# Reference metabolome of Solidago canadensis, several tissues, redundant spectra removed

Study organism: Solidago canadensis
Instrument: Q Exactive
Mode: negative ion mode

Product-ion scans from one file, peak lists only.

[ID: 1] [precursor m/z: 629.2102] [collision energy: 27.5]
# m/z	rel_int
629.2104	100
353.0889	8
236.0568	4
191.0558	23
179.0346	9
177.0191	4
173.0453	7
169.0123	7
168.0060	87
161.0241	7
149.9953	39
135.0444	13
133.0286	5
125.0239	20
124.0159	23
123.0079	10
96.9591	28
93.0335	4
72.9921	5
59.0127	6

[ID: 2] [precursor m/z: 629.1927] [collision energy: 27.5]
# m/z	rel_int
117.9278	5
117.0185	15
116.9277	100
99.9248	8
73.0284	7

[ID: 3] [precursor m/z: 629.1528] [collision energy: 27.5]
# m/z	rel_int
323.0934	9
279.1033	4
264.0789	6
262.0659	6
261.0620	100
236.0847	15
235.0766	13
225.0917	7
219.0507	5
210.0685	11
201.0403	61
141.0186	16
123.0446	4
117.0185	11
116.9277	82
111.0079	22
99.9249	6
97.0285	17
87.0079	6
83.0126	5
73.0284	5
69.0334	18
59.0126	37

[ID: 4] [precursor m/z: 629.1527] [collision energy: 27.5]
# m/z	rel_int
585.1621	20
359.0622	7
341.1037	37
323.0932	43
279.1032	25
264.0794	29
263.0725	11
262.0653	6
261.0620	100
243.0513	20
236.0843	20
235.0765	35
225.0927	13
219.0506	8
210.0686	18
202.0441	6
201.0403	89
141.0188	11
123.0444	33
115.0031	7
111.0079	22
97.0285	15
96.9921	6
91.0180	13
87.0077	10
71.0126	6
69.0334	12
59.0126	45

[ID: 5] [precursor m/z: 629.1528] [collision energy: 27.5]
# m/z	rel_int
585.1624	15
341.1039	28
323.0934	22
279.1033	20
264.0799	28
263.0721	11
261.0622	100
243.0513	8
236.0844	17
235.0767	27
219.0515	8
210.0686	10
201.0403	97
193.0504	11
191.0559	11
163.0396	8
141.0188	10
134.0368	12
123.0445	31
119.0495	8
111.0080	18
97.0285	13
96.9688	7
91.0180	15
87.0078	9
78.9580	10
69.0335	14
59.0127	36

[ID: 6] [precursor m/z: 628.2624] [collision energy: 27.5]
# m/z	rel_int
521.2766	14
479.2660	12
462.2593	4
461.2554	29
317.2130	7
137.0237	11
113.0236	5
101.0235	6
85.0284	6
71.0127	10
61.9872	100
59.0126	64

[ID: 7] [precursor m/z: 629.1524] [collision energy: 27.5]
# m/z	rel_int
585.1652	13
341.1038	23
323.0932	21
279.1027	21
264.0797	26
263.0720	14
261.0623	100
243.0514	8
236.0838	19
235.0766	33
233.0950	8
225.0921	8
210.0684	11
201.0404	100
191.0559	25
173.0454	7
161.0242	8
145.0289	9
141.0189	15
123.0445	33
111.0080	22
97.0285	17
93.0337	16
91.0180	19
87.0077	11
78.9581	10
69.0335	14
59.0127	46

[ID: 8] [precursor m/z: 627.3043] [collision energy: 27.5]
# m/z	rel_int
627.3056	9
334.2112	11
333.2080	100
293.0877	4
290.2218	4
289.2182	38
183.1391	8
149.0451	13
138.0191	12
127.0757	15
101.0235	9
99.0079	7
89.0234	21
71.0127	14
61.9872	4
59.0127	23

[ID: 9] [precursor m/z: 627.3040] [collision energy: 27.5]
# m/z	rel_int
521.2772	6
479.2667	5
461.2560	12
213.1497	4
210.0849	5
209.0819	85
194.0582	23
179.0347	17
176.0474	9
161.0240	10
71.0128	5
61.9872	28
59.0127	100

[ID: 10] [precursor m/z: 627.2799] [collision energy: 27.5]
# m/z	rel_int
627.2794	100
347.1863	3
329.1764	3
315.0483	5
311.2236	17
293.2129	7
241.0123	16
223.0010	7
211.1338	10
199.1334	3
197.1186	7
191.0554	3
187.0970	3
181.1231	2
153.0184	14
152.9953	49
135.0081	5
129.0912	2
109.0285	5
101.0234	3
99.0441	4
96.9687	9
96.9591	2
93.0333	2
78.9579	40
71.0128	3
59.0127	12
57.0335	6

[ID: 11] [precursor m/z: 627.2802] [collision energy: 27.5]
# m/z	rel_int
393.1765	27
349.1872	28
311.1144	8
307.1772	15
291.1454	7
249.1351	10
233.0954	12
193.0505	6
191.0561	16
175.0400	5
173.0455	4
161.0450	10
160.0164	5
134.0367	8
125.0238	14
113.0235	9
101.0235	24
99.0442	33
96.9687	11
93.0336	5
85.0284	11
80.9642	7
78.9579	18
73.0284	6
71.0127	20
59.0127	100
57.0334	40

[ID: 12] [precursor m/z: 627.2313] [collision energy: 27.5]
# m/z	rel_int
627.2304	70
457.1357	12
439.1255	10
191.0555	9
187.0974	20
163.0396	62
145.0289	6
125.0965	26
120.0526	4
119.0495	100
117.0187	6
116.9278	62
99.9247	5
72.9920	17
59.0126	5

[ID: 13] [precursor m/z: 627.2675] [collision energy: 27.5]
# m/z	rel_int
627.2669	68
179.0346	56
161.0239	46
136.0478	4
135.0445	100
134.0368	8
133.0288	18

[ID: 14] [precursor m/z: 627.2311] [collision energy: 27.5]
# m/z	rel_int
357.1208	9
210.1217	10
209.1174	16
209.0820	44
195.0654	9
194.0584	25
191.0561	27
179.0556	36
179.0345	22
177.0556	24
176.0477	10
163.0392	6
162.0319	28
161.0448	11
161.0241	23
145.0293	7
143.0345	11
119.0483	8
119.0342	38
113.0236	23
101.0235	36
93.0339	7
89.0234	100
87.0078	9
85.0283	13
72.9920	9
71.0127	63
59.0127	83

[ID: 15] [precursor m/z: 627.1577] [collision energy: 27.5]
# m/z	rel_int
627.1578	80
447.1156	6
429.1045	19
197.0455	16
183.0296	27
168.0062	4
153.0551	12
153.0167	5
152.0109	100
139.0395	6
121.0287	19
109.0290	9
108.0208	53
107.0130	5

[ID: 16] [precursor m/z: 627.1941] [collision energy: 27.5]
# m/z	rel_int
627.1940	87
583.2031	11
447.1167	7
429.1051	13
233.0950	6
191.0560	7
163.0395	7
153.0915	7
153.0188	8
152.0110	100
109.0291	11
108.0209	55
96.9688	4
85.0284	5
78.9581	7
71.0128	7
59.0127	8

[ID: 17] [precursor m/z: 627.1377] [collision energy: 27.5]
# m/z	rel_int
584.1515	10
583.1478	64
523.1248	10
379.1762	6
365.0880	9
329.0670	7
285.0770	5
217.0506	6
193.0504	29
191.0561	9
183.0300	7
178.0270	8
175.0397	80
163.0396	60
161.0232	8
160.0162	100
149.0604	7
145.0290	40
137.0239	6
134.0367	53
132.0211	24
129.0187	8
119.0495	64
117.0339	12
93.0337	7
75.0077	5
71.0129	5
59.0127	23

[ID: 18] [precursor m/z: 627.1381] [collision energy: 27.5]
# m/z	rel_int
583.1431	13
365.0883	29
300.0244	10
299.0202	100
271.0253	41
217.0505	10
201.0396	8
199.0974	21
193.0504	11
179.0346	11
175.0395	22
173.0601	11
163.0397	28
162.0273	16
161.0239	41
160.0160	26
158.0367	16
155.1072	50
145.0288	36
135.0446	20
134.0374	14
133.0289	17
119.0494	31
117.0337	10
96.9593	9
87.0076	11
71.0127	7
59.0126	11

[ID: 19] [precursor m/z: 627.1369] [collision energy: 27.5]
# m/z	rel_int
583.1434	27
523.1263	20
393.2155	21
392.2007	13
357.0982	19
337.1101	21
281.0310	32
251.0723	18
241.0874	83
233.0951	54
226.0636	100
201.0408	13
193.0506	23
191.0560	33
163.0397	27
145.0289	16
139.0393	15
134.0367	40
119.0495	38
96.9687	49
95.0494	14
95.0128	16
93.0336	21
87.0078	26
85.0284	14
78.9580	59
71.0127	26
59.0127	75

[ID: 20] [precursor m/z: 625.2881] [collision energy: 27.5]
# m/z	rel_int
625.2885	60
581.2978	8
251.0777	7
221.0667	5
191.0559	18
161.0449	4
149.0450	73
131.0343	20
125.0237	6
119.0342	4
113.0236	10
101.0235	41
99.0078	37
89.0234	100
85.0285	8
73.0284	21
71.0127	61
59.0127	70

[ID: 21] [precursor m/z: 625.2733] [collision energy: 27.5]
# m/z	rel_int
415.1468	20
403.1401	6
397.1361	32
235.0826	4
227.1290	19
210.1216	7
209.1183	100
163.1123	5
119.0342	5
113.0236	6
101.0235	12
89.0234	14
83.0492	6
71.0127	15
59.0127	17

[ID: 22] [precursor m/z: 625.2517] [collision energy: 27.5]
# m/z	rel_int
625.2507	81
301.0355	9
300.0279	11
271.0253	7
179.0346	52
162.0273	5
161.0239	81
135.0445	100
134.0371	7
133.0288	31
89.0234	5
71.0127	6
59.0127	8

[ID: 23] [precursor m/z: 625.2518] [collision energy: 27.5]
# m/z	rel_int
625.2515	80
179.0347	56
161.0239	53
136.0479	5
135.0445	100
134.0370	6
133.0289	18

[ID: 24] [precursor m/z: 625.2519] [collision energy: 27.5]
# m/z	rel_int
625.2512	65
179.0347	15
162.0274	4
161.0239	100
135.0445	26
133.0289	33
89.0234	6
71.0128	6
59.0126	7

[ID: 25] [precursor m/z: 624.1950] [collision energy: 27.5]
# m/z	rel_int
518.2112	11
517.2090	63
194.0537	8
193.0503	15
191.0564	5
179.0346	11
175.0393	4
162.0275	8
161.0239	100
135.0449	16
134.0369	16
133.0288	28
96.9592	7
85.0284	5
79.9563	7
71.0128	5
61.9872	12
59.0127	9

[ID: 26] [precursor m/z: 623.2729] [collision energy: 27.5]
# m/z	rel_int
623.2725	10
194.0537	5
193.0504	100
175.0396	21
161.0240	6
160.0161	17
149.0602	7
134.0367	80
132.0211	5
117.0337	5

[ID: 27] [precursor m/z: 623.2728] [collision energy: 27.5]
# m/z	rel_int
623.2721	8
194.0538	5
193.0505	100
175.0398	16
161.0241	9
160.0162	14
149.0603	7
134.0367	79
132.0211	4
117.0338	5

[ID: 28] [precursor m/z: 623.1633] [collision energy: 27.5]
# m/z	rel_int
623.1633	100
447.1153	34
429.1049	14
193.0503	10
179.0346	9
163.0396	4
161.0239	7
153.0176	5
152.0109	99
135.0447	7
134.0367	23
109.0289	10
108.0208	48

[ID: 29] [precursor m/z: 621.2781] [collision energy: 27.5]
# m/z	rel_int
577.2874	13
536.2806	5
535.2780	31
518.2681	7
517.2667	49
399.1297	9
357.1195	14
219.0658	5
195.0661	37
191.0567	5
179.0557	12
161.0450	9
151.0758	9
143.0345	5
119.0342	19
113.0236	27
101.0235	26
95.0127	4
89.0234	51
85.0284	12
73.0283	5
72.9920	4
71.0127	53
59.0127	100

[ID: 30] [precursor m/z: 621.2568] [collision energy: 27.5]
# m/z	rel_int
578.2698	9
577.2666	59
179.0346	5
162.0273	6
161.0239	100
135.0446	11
133.0288	39
59.0126	5
